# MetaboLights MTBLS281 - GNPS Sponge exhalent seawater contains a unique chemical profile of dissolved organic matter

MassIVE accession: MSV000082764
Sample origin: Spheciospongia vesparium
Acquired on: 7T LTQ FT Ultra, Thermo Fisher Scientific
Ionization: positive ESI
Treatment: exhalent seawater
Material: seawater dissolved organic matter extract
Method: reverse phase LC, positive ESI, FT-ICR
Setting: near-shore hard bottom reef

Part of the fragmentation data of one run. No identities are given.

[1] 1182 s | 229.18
strong (>30%): 211.054
medium (5-30%): 169.082 183.147 187.091 193.094 201.130
weak (<5%): 123.060 146.967 159.140 169.993 170.994 173.034 175.123 188.045 212.048 214.177

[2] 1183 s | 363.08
strong (>30%): 218.152 345.088
medium (5-30%): 175.032 189.163 201.192 217.223 230.174 235.113 236.062 303.145 305.143 317.182 319.121 326.142 327.138 344.144
weak (<5%): 280.993 299.081

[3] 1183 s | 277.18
strong (>30%): 259.134
medium (5-30%): 161.164 205.059 217.099 231.140 233.069 235.058 249.199 260.130
weak (<5%): 149.195 191.038 203.018 206.884 215.159 219.155 221.226 241.107 245.001

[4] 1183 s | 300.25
strong (>30%): 255.076 282.110
medium (5-30%): 237.110 239.193 240.969 254.134 258.221 283.185
weak (<5%): 202.144 211.057 240.159 242.150 244.163 256.116 257.319 264.239 272.179 286.215

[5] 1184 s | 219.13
strong (>30%): 145.970 162.038
medium (5-30%): 89.931 103.951 106.979 133.959 146.950 163.004 164.119 165.121 176.047 177.043 200.028 201.066 203.143
weak (<5%): 143.936 188.137 191.020

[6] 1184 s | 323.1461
strong (>30%): 251.113
medium (5-30%): 305.044
weak (<5%): 193.120 263.102 277.078 287.022 295.187

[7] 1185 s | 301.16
strong (>30%): 255.091 283.044
medium (5-30%): 112.922 149.132 197.034 201.133 217.180 227.282 237.016 241.160 245.206 256.083 256.998 259.201 265.066 269.021 273.104 282.159

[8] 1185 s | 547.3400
strong (>30%): 487.259 529.101
medium (5-30%): 387.194 419.219 420.306 429.036 447.313 467.388 488.360 503.124 511.255 512.187 530.240
weak (<5%): 282.240 453.033 483.268 489.316 501.062

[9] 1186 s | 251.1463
strong (>30%): 190.981
medium (5-30%): 148.950 162.998 179.033 200.129 205.046 233.032
weak (<5%): 176.976 201.143

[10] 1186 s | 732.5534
strong (>30%): 688.333 714.196 714.910
medium (5-30%): 360.966 470.306 490.059 577.915 587.594 594.148 604.339 616.264 629.099 646.360 668.305 678.197 687.616 689.306 705.485

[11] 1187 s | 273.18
strong (>30%): 255.061
medium (5-30%): 132.951 159.132 166.970 199.049 213.162 215.212 227.102 229.229 231.223 237.045 245.211 256.031
weak (<5%): 120.954 135.098 171.037 212.199 241.062

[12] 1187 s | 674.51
strong (>30%): 657.203
medium (5-30%): 233.066 349.046 406.961 408.297 638.112 639.253 655.977 656.549
weak (<5%): 522.507 598.592 623.693 629.302 629.882 644.594 645.867 652.407 665.662

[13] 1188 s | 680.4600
strong (>30%): 505.420 621.357 622.595 662.168
medium (5-30%): 331.304 447.439 493.291 539.356 562.294 634.234 636.522 644.251 644.975 663.172

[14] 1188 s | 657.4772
strong (>30%): 529.129 639.145
medium (5-30%): 232.970 290.981 305.205 309.190 349.099 407.043 464.997 530.286 531.371 543.333 549.382 576.452 593.439 613.347 619.120 621.274

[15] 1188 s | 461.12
strong (>30%): 442.225 443.089
medium (5-30%): 174.995 179.226 227.101 293.252 315.090 316.203 333.341 387.177 397.168 401.226 414.197 415.053 416.179 417.278 425.021 444.145

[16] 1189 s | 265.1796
strong (>30%): 247.069
medium (5-30%): 146.972 177.009 181.085 190.977 201.137 205.125 207.112 209.160 219.076 221.042 237.082
weak (<5%): 151.067 159.034 187.183 189.121 223.056 229.113

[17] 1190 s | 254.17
strong (>30%): 146.983 147.974 194.066 203.137 204.147 236.014 254.167
medium (5-30%): 87.899 102.061 130.151 153.010 161.918 180.056 181.180 192.129 193.119 198.080 235.095

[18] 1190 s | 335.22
strong (>30%): 317.127
medium (5-30%): 189.038 279.094 289.102 299.161 317.967
weak (<5%): 207.127 215.103 245.013 247.165 253.106 257.129 271.278 273.149 275.281 281.134 293.109 307.078

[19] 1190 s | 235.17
strong (>30%): 179.034 217.049
medium (5-30%): 163.076 175.030 177.065 189.186 191.035 193.076 207.050
weak (<5%): 107.080 120.905 123.077 147.016 150.997 161.072 165.176 199.236 203.064

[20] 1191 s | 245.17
strong (>30%): 227.041
medium (5-30%): 189.165 203.088 217.235
weak (<5%): 170.992 175.093 177.073 187.129 199.126 201.062 209.214 228.046

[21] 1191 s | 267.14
strong (>30%): 221.055 249.065
medium (5-30%): 153.001 180.986 193.053 207.140 231.115
weak (<5%): 197.014 210.996 215.144 220.118 225.142 239.024

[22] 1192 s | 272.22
strong (>30%): 254.186 255.063
medium (5-30%): 212.056 226.159 228.055 230.105 244.201
weak (<5%): 190.194 198.084 203.835 216.072 227.019 230.916 236.174 240.139

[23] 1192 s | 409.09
strong (>30%): 281.152
medium (5-30%): 163.160 165.139 167.044 169.141 175.044 249.188 267.142 373.307 390.155 391.079
weak (<5%): 137.002 177.065 231.118 263.264 345.035 362.995 364.216

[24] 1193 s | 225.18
strong (>30%): 189.061 207.096
medium (5-30%): 95.050 149.073 150.973 165.105 179.113 197.053 207.958
weak (<5%): 108.982 127.080 130.162 147.027 157.195 167.065 181.176 183.066 184.027

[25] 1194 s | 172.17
strong (>30%): 116.039 130.040
weak (<5%): 59.889 73.925 88.909 90.050 130.849 153.936 155.061 157.125

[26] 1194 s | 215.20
strong (>30%): 197.117
medium (5-30%): 109.038 159.184 173.061 179.141 187.018
weak (<5%): 94.947 111.001 123.042 155.020 156.157 168.998 170.041 174.078 182.999 197.929

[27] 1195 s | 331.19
strong (>30%): 313.101
medium (5-30%): 285.099 295.116
weak (<5%): 190.971 203.037 235.212 249.244 251.018 257.299 259.014 261.123 269.060 271.048 287.217 289.020 303.102 314.181

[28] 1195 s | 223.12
strong (>30%): 162.974 176.954 205.061
medium (5-30%): 135.129 148.046 149.096 165.078 167.102 172.183 178.175 179.118 181.068 195.100 204.117 223.120
weak (<5%): 151.081 180.188 206.098

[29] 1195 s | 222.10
strong (>30%): 148.019 204.091
medium (5-30%): 87.892 101.910 130.042 161.104 162.207 163.032 164.048 176.012 178.105 178.988 180.034 194.153 203.067 207.246
weak (<5%): 149.039 164.988

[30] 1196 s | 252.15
strong (>30%): 191.073 192.024 206.096 234.138
medium (5-30%): 148.944 149.994 162.956 164.128 179.179 180.061 193.029 200.098 201.143 205.163 224.178 233.179 235.145
weak (<5%): 215.964

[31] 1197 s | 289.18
strong (>30%): 271.075
medium (5-30%): 217.152 229.148 233.126 243.115 245.174 247.015 253.087 261.143 271.951
weak (<5%): 173.150 211.048 215.073 227.071 231.207 243.954 251.244 259.143

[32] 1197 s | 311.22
strong (>30%): 293.158
medium (5-30%): 247.124 251.168 265.103 269.122 275.251 279.065
weak (<5%): 146.990 191.097 239.002 240.980 248.193 253.199 255.140 257.269 267.019 282.915 294.155

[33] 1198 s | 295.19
strong (>30%): 221.049 239.120 249.114 277.121
medium (5-30%): 139.089 235.259 237.055 259.068 267.066 278.069
weak (<5%): 161.164 179.125 184.925 195.104 213.041 231.011 253.154 254.206

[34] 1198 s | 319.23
strong (>30%): 301.111
medium (5-30%): 191.045 237.160 249.052 259.108 261.226 273.076 283.070 291.211
weak (<5%): 235.170 239.140 241.143 243.226 245.234 255.091 274.033 277.140 302.089

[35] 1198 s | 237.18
strong (>30%): 219.115
medium (5-30%): 123.071 149.118 161.032 165.055 177.029 177.852 180.968 191.099 195.082 201.220 209.198
weak (<5%): 136.878 139.138 163.145 166.852 179.077 222.117

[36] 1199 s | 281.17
strong (>30%): 211.039 263.037
medium (5-30%): 197.195 207.069 217.122 221.218 235.021 237.086 245.151 253.217
weak (<5%): 151.053 151.928 166.904 223.127 224.985 249.022 262.214 264.062

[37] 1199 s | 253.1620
strong (>30%): 147.064 181.048 203.077 235.132
medium (5-30%): 124.940 133.028 137.051 138.904 149.029 153.054 163.159 177.155 179.039 193.090 196.947 201.011 207.069 225.127

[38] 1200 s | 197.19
strong (>30%): 179.098
medium (5-30%): 81.009 82.947 94.964 97.041 109.079 123.020 140.896 150.930 154.896 161.167 164.911 169.121 180.114
weak (<5%): 134.977 137.104 139.015 152.049

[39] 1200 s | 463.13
strong (>30%): 445.010
medium (5-30%): 317.272 335.231 399.280 413.486 417.098 419.310 427.079 431.025 444.087
weak (<5%): 333.180 377.021 381.131 401.341 407.298 426.441 441.756 445.975

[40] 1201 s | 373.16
strong (>30%): 355.081
medium (5-30%): 261.089 302.993 323.080 327.155 337.108 341.131 345.202 354.140
weak (<5%): 263.146 271.217 291.122 309.209 313.151 328.128 329.232 336.333 356.011

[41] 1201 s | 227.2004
strong (>30%): 209.095
medium (5-30%): 143.097 191.226 199.059
weak (<5%): 81.009 113.146 129.065 135.114 149.140 153.068 157.054 168.035 171.027 181.030 183.034 185.023

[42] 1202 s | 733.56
strong (>30%): 689.212 715.164
medium (5-30%): 479.355 495.065 523.972 525.281 537.417 605.328 624.981 645.144 655.531 668.710 670.355 685.403 697.312 714.536 716.057 724.672

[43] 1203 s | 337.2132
strong (>30%): 283.074 319.100
medium (5-30%): 215.119 233.193 251.105 265.111 287.020 301.255 305.168
weak (<5%): 169.063 235.123 277.056 291.133 318.365 320.180

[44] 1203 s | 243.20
strong (>30%): 207.134 225.030
medium (5-30%): 187.161 189.097 197.185 197.993 201.026 215.069 225.986
weak (<5%): 155.045 168.831 172.067 177.143 185.032 199.166 200.195 213.115

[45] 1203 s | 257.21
strong (>30%): 221.130 239.080
medium (5-30%): 183.068 197.002 199.065 203.115 211.059 213.181 215.095 229.113 240.093
weak (<5%): 155.044 169.091 173.136 175.212 201.057 225.171 228.118

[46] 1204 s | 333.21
strong (>30%): 315.165
medium (5-30%): 233.082 269.176 287.117 291.206 297.215 305.197
weak (<5%): 221.178 232.103 249.184 255.179 257.178 273.092 275.195 278.943 289.078 301.184 315.969

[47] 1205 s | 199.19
strong (>30%): 171.121 181.105
medium (5-30%): 71.953 81.083 84.053 93.943 96.026 97.009 107.935 121.946 125.017 143.035 153.000 156.016 156.947 157.974 163.144 182.035

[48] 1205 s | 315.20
strong (>30%): 297.043
medium (5-30%): 187.076 188.188 231.185 240.986 245.214 255.112 259.223 269.133 271.137 273.213 279.083 287.100
weak (<5%): 181.212 189.093 213.014 219.158 253.130

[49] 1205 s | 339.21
strong (>30%): 283.124 321.092
medium (5-30%): 215.177 233.107 251.129 265.164 279.075 285.131 289.119 293.040 303.163 320.394
weak (<5%): 211.077 251.968 295.104 306.968 311.156 322.167

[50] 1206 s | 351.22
strong (>30%): 333.119
medium (5-30%): 152.961 287.160 293.079 305.150 310.088 315.209 323.206 334.049
weak (<5%): 163.040 205.036 263.101 271.308 291.300 303.131 307.069 307.987 319.119

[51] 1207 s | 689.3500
strong (>30%): 345.092 465.429 561.297 653.291 671.304
medium (5-30%): 262.978 399.922 521.157 598.343 607.161 626.102 627.326 635.383 645.252 646.504 654.125 657.061 670.614

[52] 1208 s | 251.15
strong (>30%): 179.022 189.155 191.061 200.156 201.121 205.107 233.081
medium (5-30%): 133.059 145.024 147.179 148.965 159.073 161.066 162.995 177.049 202.064 203.220 215.072

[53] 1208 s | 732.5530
strong (>30%): 713.997
medium (5-30%): 458.223 476.431 496.532 513.895 584.726 588.080 604.236 643.327 654.321 669.101 670.596 687.365 688.344 697.232 700.379 714.727 716.254

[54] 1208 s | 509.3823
strong (>30%): 473.016 491.087
medium (5-30%): 237.041 255.086 340.049 363.327 365.195 381.141 417.763 447.245 448.969 451.329 463.190 464.096 465.243 466.412 473.826 491.928

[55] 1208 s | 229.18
strong (>30%): 201.154 211.045
medium (5-30%): 159.082 183.019 187.027
weak (<5%): 147.095 169.088 171.061 172.952 184.993 212.196

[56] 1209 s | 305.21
strong (>30%): 287.092
medium (5-30%): 241.175 245.225 259.188 269.224 288.092
weak (<5%): 203.130 204.826 231.149 233.219 246.951 249.165 257.303 261.152 263.090 273.111 277.170 286.099

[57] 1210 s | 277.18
strong (>30%): 259.125
medium (5-30%): 171.006 175.043 177.118 213.071 217.218 219.097 220.947 223.055 231.080 233.094 234.995 241.203 249.064
weak (<5%): 203.225 205.025 207.028 258.202

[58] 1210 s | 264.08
strong (>30%): 191.910 246.084
medium (5-30%): 136.069 149.949 152.094 154.038 164.081 165.133 183.135 208.037 218.070 220.085 222.110 236.144
weak (<5%): 140.103 190.135 204.163 247.105

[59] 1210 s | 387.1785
strong (>30%): 369.130
medium (5-30%): 260.264 267.062 323.221 327.189 341.289 342.078 343.262 349.275 351.098 355.112 359.306 368.446 370.103
weak (<5%): 178.884 195.032 299.325 325.202

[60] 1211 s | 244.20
strong (>30%): 226.091
medium (5-30%): 190.145 208.220
weak (<5%): 166.104 169.900 185.979 188.171 197.905 201.223 202.189 203.090 212.038 216.232 229.288

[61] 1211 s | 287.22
strong (>30%): 269.157
medium (5-30%): 213.103 227.062 231.110 241.254 251.238 259.142
weak (<5%): 158.927 187.140 189.129 199.047 202.941 215.034 223.084 229.129 243.229 245.073 270.147

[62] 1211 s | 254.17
strong (>30%): 148.080 203.091 204.160 220.201 236.122
medium (5-30%): 87.970 147.100 149.066 162.081 178.985 180.006 181.054 181.952 194.181 202.116 208.038 219.050 235.140

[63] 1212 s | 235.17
strong (>30%): 179.021 193.037 217.138
medium (5-30%): 151.131 161.067 165.003 175.146 177.090 189.090 191.089 199.149 207.143 218.010
weak (<5%): 123.015 149.144 159.150 163.130 173.191

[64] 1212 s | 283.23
strong (>30%): 265.073
medium (5-30%): 219.183 223.115 237.128 239.193 241.019 246.974 251.152 255.202 266.176
weak (<5%): 108.977 154.985 192.963 195.082 199.250 225.041 227.224 233.078

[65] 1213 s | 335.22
strong (>30%): 317.094
medium (5-30%): 261.191 271.138 275.118 277.076 289.142 291.187 299.096
weak (<5%): 195.121 207.214 219.122 221.077 235.274 273.109 290.243 303.252 307.144 317.960

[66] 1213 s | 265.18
strong (>30%): 247.159
medium (5-30%): 124.874 191.163 208.932 223.203 229.112 237.256
weak (<5%): 134.995 189.120 193.027 195.135 201.224 205.000 207.033 219.261 248.050

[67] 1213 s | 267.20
strong (>30%): 249.101
medium (5-30%): 118.941 131.046 193.079 221.133 222.937 225.077 230.972 239.101
weak (<5%): 137.021 153.082 157.110 179.204 207.090 209.188 211.085 235.247 250.147

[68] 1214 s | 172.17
strong (>30%): 116.032 130.069
medium (5-30%): 88.883 154.053
weak (<5%): 60.079 90.082 112.064 126.105 130.937 155.131 157.054

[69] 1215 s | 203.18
strong (>30%): 133.028 147.069 161.127
medium (5-30%): 94.863 104.987 106.993 108.982 119.059 121.054 122.971 135.044 159.203 175.176 184.994
weak (<5%): 80.905 162.019 163.177 185.970

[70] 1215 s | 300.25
strong (>30%): 282.148 283.124
medium (5-30%): 172.156 202.133 222.278 240.186 241.215 242.191 243.200 254.165 255.079 256.251 258.161 264.049 265.180 268.309 271.994 273.140

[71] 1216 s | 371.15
strong (>30%): 246.087 339.079 353.074
medium (5-30%): 187.146 243.115 245.190 300.990 311.214 315.053 321.084 325.244 326.384 327.168 335.224 352.208 353.984
weak (<5%): 191.081 309.240

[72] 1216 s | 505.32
strong (>30%): 253.046 487.060
medium (5-30%): 287.238 307.252 337.096 359.258 377.112 378.152 379.241 433.165 445.234 459.481 460.404 461.268 463.091 469.235 487.821 499.192

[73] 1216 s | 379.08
strong (>30%): 246.174 361.090
medium (5-30%): 251.282 315.152 319.246 321.355 333.229 343.062 360.185
weak (<5%): 233.183 301.043 317.206 318.212 331.127 342.140 347.186 351.244 362.059

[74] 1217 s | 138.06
strong (>30%): 95.888 96.916 110.032 119.925
medium (5-30%): 83.071 83.964 120.925
weak (<5%): 82.041 110.963 116.939
